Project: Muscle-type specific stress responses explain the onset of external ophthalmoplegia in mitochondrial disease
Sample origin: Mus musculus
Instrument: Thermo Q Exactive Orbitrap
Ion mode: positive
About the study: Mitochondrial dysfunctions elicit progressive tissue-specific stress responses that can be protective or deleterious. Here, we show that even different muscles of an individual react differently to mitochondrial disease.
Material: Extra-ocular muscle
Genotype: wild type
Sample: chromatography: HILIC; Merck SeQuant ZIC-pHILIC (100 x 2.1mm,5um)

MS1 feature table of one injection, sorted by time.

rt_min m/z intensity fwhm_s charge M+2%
5.62 144.982 8.6e5 98 - -
5.62 136.058 4.1e5 8 - -
5.62 117.066 3.0e5 19 - -
5.62 138.055 1.6e5 14 - -
5.64 72.044 1.2e5 37 - -
5.66 96.044 3.2e5 15 - -
5.66 192.069 1.4e5 17 - -
5.68 115.087 8.6e5 14 - -
5.68 193.134 2.2e5 71 - -
5.68 186.076 2.1e5 12 - -
5.68 70.065 2.0e5 13 - -
5.68 430.158 1.5e5 16 - -
5.70 381.163 6.1e5 17 1 -
5.70 271.092 4.6e5 17 1 -
5.70 355.172 2.7e5 16 - -
5.70 100.112 1.6e5 31 - -
5.70 236.164 1.3e5 15 - -
5.70 157.097 1.1e5 14 - -
5.72 141.066 2.0e6 9 - -
5.72 192.160 1.2e6 5 - -
5.72 174.149 3.1e5 9 - -
5.72 302.196 2.1e5 22 - -
5.72 266.152 2.0e5 6 - -
5.72 333.177 1.2e5 13 - -
5.74 146.118 1.1e6 27 - -
5.74 249.121 2.3e5 10 - -
5.74 253.118 2.0e5 40 - -
5.76 114.061 7.6e5 14 - -
5.78 111.092 2.9e5 16 - -
5.78 114.060 2.8e5 14 - -
5.78 114.074 2.6e5 8 - -
5.78 152.022 2.3e5 19 - -
5.78 100.039 1.6e5 13 - -
5.78 211.133 1.2e5 30 - -
5.78 208.133 1.1e5 22 - -
5.80 114.062 1.0e6 13 1 -
5.80 114.098 3.8e5 7 - -
5.80 159.065 3.0e5 23 - -
5.80 282.191 2.1e5 14 - -
5.80 114.033 2.0e5 8 - -
